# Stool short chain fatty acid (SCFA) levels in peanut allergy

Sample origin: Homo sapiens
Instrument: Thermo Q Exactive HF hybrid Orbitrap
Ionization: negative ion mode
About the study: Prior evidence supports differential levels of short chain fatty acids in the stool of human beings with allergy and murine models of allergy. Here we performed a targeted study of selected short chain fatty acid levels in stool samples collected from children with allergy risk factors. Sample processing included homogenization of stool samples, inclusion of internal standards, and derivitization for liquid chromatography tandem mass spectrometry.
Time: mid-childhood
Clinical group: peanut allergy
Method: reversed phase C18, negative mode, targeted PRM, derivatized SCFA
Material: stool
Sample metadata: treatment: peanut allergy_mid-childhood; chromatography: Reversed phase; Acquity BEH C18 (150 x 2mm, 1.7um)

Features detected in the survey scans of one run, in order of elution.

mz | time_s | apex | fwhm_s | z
276.922 | 393 | 5.8e3 | 24 | -
310.858 | 393 | 4.8e3 | 2 | -
355.856 | 393 | 6.9e3 | 34 | -
254.942 | 393 | 6.4e3 | 61 | -
178.994 | 393 | 5.2e3 | 6 | -
182.900 | 393 | 9.8e3 | 14 | -
278.078 | 393 | 8.5e3 | 3 | -
336.041 | 393 | 7.4e3 | 3 | -
186.933 | 393 | 5.7e3 | 16 | -
214.948 | 393 | 5.5e3 | 22 | -
211.874 | 393 | 5.4e3 | 22 | -
261.893 | 393 | 5.3e3 | 4 | -
453.927 | 393 | 5.1e3 | 2 | -
242.875 | 394 | 7.2e3 | 30 | -
223.902 | 394 | 6.3e3 | 8 | -
237.908 | 394 | 5.5e3 | 28 | -
345.865 | 394 | 5.0e3 | 6 | -
179.034 | 394 | 6.9e3 | 5 | -
166.943 | 394 | 4.9e3 | 31 | -
174.933 | 394 | 4.8e3 | 2 | -
416.847 | 394 | 4.8e3 | 2 | -
365.889 | 394 | 8.4e3 | 4 | -
204.937 | 394 | 5.2e3 | 20 | -
156.915 | 394 | 5.1e3 | 5 | -
169.086 | 394 | 5.7e3 | 20 | -
193.050 | 394 | 5.5e3 | 24 | -
390.893 | 394 | 5.2e3 | 3 | -
355.894 | 394 | 5.0e3 | 4 | -
250.083 | 394 | 4.7e3 | 2 | -
174.914 | 395 | 2.5e4 | 16 | -
221.903 | 395 | 1.3e4 | 63 | -
482.878 | 395 | 5.1e3 | 7 | -
224.883 | 395 | 4.8e3 | 5 | -
392.847 | 395 | 4.7e3 | 12 | -
182.921 | 395 | 1.3e4 | 2 | -
199.899 | 395 | 9.8e3 | 4 | -
174.887 | 395 | 7.7e3 | 39 | -
180.813 | 395 | 7.3e3 | 9 | -
220.913 | 395 | 6.4e3 | 41 | -
264.910 | 395 | 6.5e3 | 4 | -
354.896 | 395 | 4.9e3 | 5 | -
237.956 | 395 | 5.1e3 | 14 | -
377.844 | 396 | 5.2e3 | 2 | -
341.866 | 396 | 4.6e3 | 3 | -
442.895 | 396 | 1.3e4 | 65 | -
238.083 | 396 | 8.4e3 | 3 | -
158.892 | 396 | 5.9e3 | 2 | -
373.093 | 396 | 5.7e3 | 2 | -
196.944 | 396 | 5.2e3 | 6 | -
182.921 | 396 | 1.5e4 | 2 | -
400.112 | 396 | 7.4e3 | 3 | -
207.976 | 396 | 6.3e3 | 40 | -
323.939 | 396 | 5.5e3 | 15 | -
411.855 | 396 | 5.3e3 | 13 | -
468.897 | 396 | 5.1e3 | 4 | -
271.050 | 396 | 4.8e3 | 6 | -
209.079 | 397 | 2.3e4 | 22 | -
168.920 | 397 | 7.1e3 | 22 | -
345.865 | 397 | 5.9e3 | 6 | -
362.100 | 397 | 1.7e4 | 3 | -
248.891 | 397 | 4.7e3 | 5 | -
475.860 | 397 | 4.7e3 | 8 | -
316.094 | 397 | 1.8e4 | 3 | -
280.939 | 397 | 5.5e3 | 3 | -
379.090 | 398 | 7.4e3 | 3 | -
280.094 | 398 | 1.3e4 | 3 | -
166.014 | 398 | 5.7e3 | 3 | -
303.932 | 398 | 5.6e3 | 9 | -
168.002 | 398 | 6.0e3 | 34 | -
179.981 | 398 | 4.7e3 | 2 | -
267.848 | 398 | 5.7e3 | 27 | -
211.908 | 399 | 5.1e3 | 2 | -
309.964 | 399 | 1.4e4 | 3 | -
211.046 | 399 | 1.1e4 | 3 | -
264.910 | 399 | 5.5e3 | 3 | -
300.920 | 399 | 5.5e3 | 20 | -
163.039 | 399 | 5.0e3 | 8 | -
315.864 | 399 | 5.0e3 | 7 | -
199.899 | 399 | 9.4e3 | 4 | -
329.111 | 399 | 8.9e3 | 3 | -
249.030 | 399 | 4.9e3 | 12 | -
182.921 | 400 | 1.6e4 | 5 | -
193.932 | 400 | 6.3e3 | 8 | -
275.114 | 400 | 4.8e3 | 3 | -
244.888 | 400 | 4.8e3 | 3 | -
390.875 | 400 | 1.1e4 | 56 | -
380.923 | 400 | 5.7e3 | 19 | -
355.894 | 400 | 5.2e3 | 12 | -
174.997 | 400 | 2.3e4 | 12 | -
235.990 | 400 | 1.2e4 | 11 | -
181.016 | 400 | 1.1e4 | 11 | -
243.011 | 400 | 7.0e3 | 12 | -
298.888 | 400 | 5.8e3 | 12 | -
158.014 | 400 | 5.5e3 | 15 | -
277.185 | 400 | 5.3e3 | 8 | -
421.843 | 400 | 5.2e3 | 8 | -
161.893 | 401 | 4.8e3 | 4 | -
198.922 | 401 | 5.9e3 | 16 | -
280.008 | 401 | 5.6e3 | 42 | -
173.118 | 401 | 5.4e3 | 14 | -
363.876 | 401 | 4.8e3 | 4 | -
165.930 | 401 | 4.8e3 | 15 | -
199.899 | 401 | 9.4e3 | 1 | -
223.902 | 401 | 6.9e3 | 2 | -
421.201 | 401 | 5.7e3 | 3 | -
189.016 | 401 | 5.4e3 | 8 | -
416.847 | 401 | 5.1e3 | 9 | -
329.839 | 401 | 5.0e3 | 10 | -
215.010 | 401 | 2.1e4 | 1 | -
196.921 | 401 | 9.2e3 | 37 | -
363.889 | 401 | 5.0e3 | 7 | -
422.209 | 402 | 2.3e4 | 3 | 1
234.052 | 402 | 1.5e4 | 3 | -
448.220 | 402 | 1.2e4 | 3 | -
163.039 | 402 | 6.0e3 | 3 | -
207.984 | 402 | 5.6e3 | 11 | -
318.875 | 402 | 6.0e3 | 9 | -
369.922 | 402 | 5.3e3 | 2 | -
320.891 | 402 | 9.2e3 | 10 | -
186.934 | 402 | 5.3e3 | 10 | -
180.813 | 403 | 5.5e3 | 5 | -
420.860 | 403 | 5.3e3 | 3 | -
453.927 | 403 | 4.7e3 | 5 | -
182.921 | 403 | 1.3e4 | 2 | -
199.899 | 403 | 9.1e3 | 2 | -
238.047 | 403 | 1.3e4 | 3 | -
345.865 | 403 | 5.0e3 | 7 | -
325.185 | 403 | 7.7e3 | 20 | -
215.010 | 404 | 1.6e4 | 2 | -
427.152 | 404 | 1.0e4 | 1 | -
364.157 | 404 | 6.5e3 | 2 | -
241.892 | 404 | 5.9e3 | 8 | -
319.890 | 404 | 5.5e3 | 4 | -
301.031 | 404 | 6.4e3 | 5 | -
280.939 | 404 | 5.5e3 | 6 | -
460.858 | 404 | 4.7e3 | 3 | -
442.130 | 405 | 1.2e4 | 3 | -
199.899 | 405 | 9.2e3 | 2 | -
166.014 | 405 | 6.2e3 | 7 | -
483.855 | 405 | 4.7e3 | 5 | -
191.107 | 405 | 4.7e3 | 18 | -
401.926 | 405 | 1.4e4 | 68 | -
154.014 | 405 | 1.1e4 | 6 | -
377.844 | 405 | 6.0e3 | 13 | -
182.921 | 405 | 1.3e4 | 3 | -
354.896 | 405 | 6.6e3 | 6 | -
328.108 | 405 | 6.3e3 | 3 | -
411.882 | 405 | 5.3e3 | 6 | -
168.920 | 405 | 5.3e3 | 7 | -
267.887 | 406 | 5.0e3 | 10 | -
492.806 | 406 | 4.8e3 | 3 | -
355.127 | 406 | 2.0e4 | 4 | -
199.899 | 406 | 9.9e3 | 3 | -
259.920 | 406 | 5.1e3 | 6 | -
224.883 | 406 | 5.0e3 | 10 | -
264.910 | 406 | 5.0e3 | 8 | -
315.864 | 406 | 4.9e3 | 5 | -
319.105 | 406 | 1.8e4 | 3 | -
209.919 | 406 | 6.3e3 | 52 | -
201.906 | 406 | 5.8e3 | 5 | -
344.980 | 406 | 5.7e3 | 7 | -
261.893 | 406 | 5.5e3 | 9 | -
277.185 | 406 | 5.2e3 | 9 | -
324.909 | 406 | 4.7e3 | 5 | -
276.980 | 407 | 5.4e3 | 12 | -
335.100 | 407 | 9.4e3 | 2 | -
282.129 | 407 | 5.9e3 | 4 | -
209.834 | 407 | 4.7e3 | 5 | -
182.921 | 407 | 1.3e4 | 4 | -
188.100 | 407 | 1.2e4 | 20 | -
244.888 | 407 | 5.3e3 | 4 | -
228.994 | 407 | 5.2e3 | 7 | -
365.111 | 408 | 3.1e4 | 3 | -
196.947 | 408 | 9.4e3 | 45 | -
430.862 | 408 | 8.6e3 | 13 | -
288.915 | 408 | 4.8e3 | 2 | -
212.020 | 408 | 3.1e4 | 49 | -
487.170 | 408 | 1.6e4 | 3 | -
180.041 | 408 | 5.2e3 | 2 | -
416.847 | 408 | 5.4e3 | 6 | -
482.878 | 408 | 5.3e3 | 14 | -
252.063 | 409 | 1.5e4 | 4 | -
163.897 | 409 | 9.3e3 | 14 | -
365.889 | 409 | 8.0e3 | 3 | -
441.893 | 409 | 4.8e3 | 16 | -
355.856 | 409 | 6.4e3 | 10 | -
199.097 | 409 | 4.9e3 | 6 | -
237.908 | 409 | 4.8e3 | 2 | -
165.030 | 410 | 1.1e4 | 3 | -
366.888 | 410 | 6.6e3 | 6 | -
243.011 | 410 | 6.1e3 | 4 | -
334.881 | 410 | 5.8e3 | 2 | -
295.906 | 410 | 5.8e3 | 4 | -
278.115 | 410 | 1.0e4 | 3 | -
376.904 | 410 | 9.1e3 | 25 | -
327.897 | 410 | 6.9e3 | 61 | -
271.925 | 410 | 6.4e3 | 15 | -
198.922 | 410 | 6.1e3 | 6 | -
443.832 | 410 | 5.9e3 | 3 | -
189.053 | 410 | 4.7e3 | 6 | -
